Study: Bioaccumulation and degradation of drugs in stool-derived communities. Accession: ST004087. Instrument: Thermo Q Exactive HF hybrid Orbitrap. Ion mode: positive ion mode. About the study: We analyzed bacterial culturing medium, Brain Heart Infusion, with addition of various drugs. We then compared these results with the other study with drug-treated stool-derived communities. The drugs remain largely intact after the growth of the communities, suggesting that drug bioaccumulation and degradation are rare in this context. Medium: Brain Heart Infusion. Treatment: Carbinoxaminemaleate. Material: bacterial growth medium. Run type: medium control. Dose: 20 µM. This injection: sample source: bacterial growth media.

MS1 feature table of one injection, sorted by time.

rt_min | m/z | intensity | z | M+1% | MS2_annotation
1.27 | 147.0765 | 8.7e6 | 1 | 5 |
1.28 | 206.1024 | 1.5e7 | 1 | 8 | C8H16NO5+
1.30 | 198.1853 | 8.4e6 | - | - | C12H24NO+
1.33 | 196.1697 | 2.0e7 | - | - | C12H22NO+
1.33 | 132.1021 | 1.1e7 | - | - |
1.33 | 124.0871 | 1.0e7 | - | - |
1.33 | 158.0813 | 1.0e7 | - | - | C7H12NO3+
1.33 | 183.1129 | 7.9e6 | 1 | 9 |
1.33 | 167.1180 | 6.2e6 | 1 | 10 | C9H15N2O+
1.36 | 123.0919 | 3.1e7 | 1 | 7 | C7H11N2+
1.38 | 79.0217 | 3.7e7 | - | - |
1.38 | 227.1027 | 2.5e7 | 1 | 11 |
1.40 | 135.0918 | 8.1e6 | 1 | 8 |
1.40 | 427.2554 | 6.8e6 | 1 | 22 | C20H35N4O6+
1.40 | 79.0217 | 3.3e7 | - | - |
1.40 | 158.0813 | 3.0e7 | 1 | 8 | C7H12NO3+
1.40 | 124.0871 | 1.0e7 | - | - |
1.42 | 132.1021 | 1.1e7 | - | - |
1.42 | 234.0850 | 5.9e6 | - | - |
1.45 | 212.1030 | 6.5e7 | 1 | 10 | C9H14N3O3+
1.45 | 109.0764 | 1.3e7 | - | - | C6H9N2+
1.46 | 79.0217 | 3.2e7 | - | - |
1.54 | 184.0639 | 3.4e7 | 1 | 5 | C5H14NO4S+
1.55 | 245.0956 | 3.8e7 | 1 | 10 | C10H17N2O3S+
1.55 | 79.0217 | 2.9e7 | - | - |
1.55 | 124.0871 | 1.3e7 | 1 | 7 | C6H10N3+
1.56 | 88.1125 | 1.6e7 | 1 | 5 | C5H14N+
1.56 | 226.1187 | 1.4e7 | 1 | 10 | C10H16N3O3+
1.59 | 109.0763 | 1.9e7 | 1 | 7 | C6H9N2+
1.59 | 137.0652 | 1.2e7 | - | - |
1.60 | 102.1281 | 8.8e6 | - | - | C6H16N+
1.61 | 105.0702 | 1.9e7 | - | - | C8H9+
1.61 | 328.1869 | 9.9e6 | 1 | 16 | C15H26N3O5+
1.62 | 137.0652 | 1.9e7 | 1 | 3 |
1.62 | 243.1341 | 5.3e7 | - | - |
1.62 | 132.1021 | 1.1e7 | - | - |
1.62 | 88.1126 | 6.2e6 | - | - | C5H14N+
1.63 | 378.1887 | 1.0e7 | 1 | 16 |
1.63 | 485.2610 | 8.5e6 | 1 | 26 |
1.64 | 136.0618 | 3.7e8 | 1 | 0 | C5H6N5+
1.64 | 137.0652 | 2.1e7 | 1 | 3 |
1.64 | 137.0589 | 6.8e6 | 1 | 7 |
1.64 | 244.1375 | 6.3e6 | - | - |
1.64 | 194.1653 | 6.3e6 | 1 | 13 | C11H20N3+
1.65 | 105.0702 | 2.7e7 | 1 | 9 | C8H9+
1.65 | 122.0966 | 2.3e7 | 1 | 8 | C8H12N+
1.65 | 153.1023 | 6.6e6 | - | - | C8H13N2O+
1.66 | 219.0799 | 1.4e7 | 1 | 9 | C8H15N2O3S+
1.67 | 272.1004 | 1.2e7 | 1 | 11 |
1.68 | 186.0874 | 4.9e6 | 1 | 8 | C7H12N3O3+
1.68 | 159.0278 | 4.9e6 | 1 | 5 |
1.68 | 102.1281 | 1.2e7 | - | - | C6H16N+
1.69 | 137.0458 | 2.0e8 | 1 | 5 |
1.69 | 74.0969 | 4.8e6 | - | - |
1.70 | 404.1427 | 3.7e7 | 1 | 15 |
1.70 | 164.0819 | 3.1e7 | 1 | 9 | C8H10N3O+
1.70 | 206.1024 | 1.2e7 | 1 | 10 | C8H16NO5+
1.71 | 200.1030 | 9.8e6 | 1 | 9 | C8H14N3O3+
1.72 | 268.1041 | 5.1e8 | 1 | 11 |
1.72 | 250.1047 | 1.1e7 | 1 | 11 |
1.72 | 67.0252 | 5.9e6 | - | - |
1.72 | 269.1014 | 5.4e6 | - | - |
1.72 | 183.0765 | 6.3e6 | 1 | 12 |
1.72 | 114.0606 | 5.1e6 | - | - |
1.73 | 381.1630 | 6.3e6 | 1 | 14 |
1.73 | 114.0435 | 5.6e6 | - | - |
1.73 | 223.1441 | 5.0e6 | 1 | 14 | C12H19N2O2+
1.74 | 228.1222 | 6.4e6 | - | - |
1.75 | 95.0607 | 1.6e7 | 1 | 6 |
1.76 | 114.0664 | 1.4e9 | 1 | 0 | C4H8N3O+
1.76 | 227.1251 | 3.1e8 | 1 | 8 |
1.76 | 115.0698 | 6.2e7 | 1 | 2 |
1.76 | 115.0635 | 1.5e7 | 1 | 4 |
1.76 | 129.1024 | 1.4e7 | 1 | 6 | C6H13N2O+
1.76 | 84.0812 | 8.5e6 | 1 | 9 | C5H10N+
1.76 | 117.0853 | 7.8e6 | - | - |
1.76 | 99.0920 | 6.8e6 | 1 | 8 | C5H11N2+
1.76 | 172.1194 | 5.5e6 | 1 | 9 | C6H14N5O+
1.78 | 86.0969 | 1.0e7 | 1 | 7 |
1.78 | 214.0897 | 4.4e7 | 1 | 11 |
1.78 | 102.1281 | 1.7e7 | - | - | C6H16N+
1.78 | 104.0874 | 9.1e6 | - | - |
1.78 | 88.1125 | 7.9e6 | - | - |
1.78 | 104.1257 | 7.4e6 | - | - |
1.79 | 79.0217 | 1.5e7 | - | - |
1.79 | 84.0812 | 1.1e7 | - | - | C5H10N+
1.79 | 60.0450 | 5.5e6 | - | - |
1.80 | 113.1638 | 1.7e7 | 1 | 6 |
1.80 | 167.0929 | 9.0e6 | - | - |
1.80 | 167.1180 | 5.0e6 | - | - |
1.82 | 104.1073 | 2.5e9 | 1 | 0 | C5H14NO [M]+
1.82 | 105.1106 | 1.4e8 | 1 | 2 |
1.84 | 139.0867 | 5.7e6 | 1 | 9 | C7H11N2O+
1.84 | 72.0813 | 5.3e6 | - | - |
1.85 | 114.0665 | 2.4e7 | - | - |
1.85 | 88.1125 | 9.8e6 | 1 | 6 |
1.85 | 409.2447 | 6.3e6 | 1 | 23 | C20H33N4O5+
1.85 | 79.0217 | 1.8e7 | - | - |
1.87 | 140.0819 | 8.6e6 | 1 | 7 |
1.88 | 194.1653 | 2.1e7 | 1 | 11 | C11H20N3+
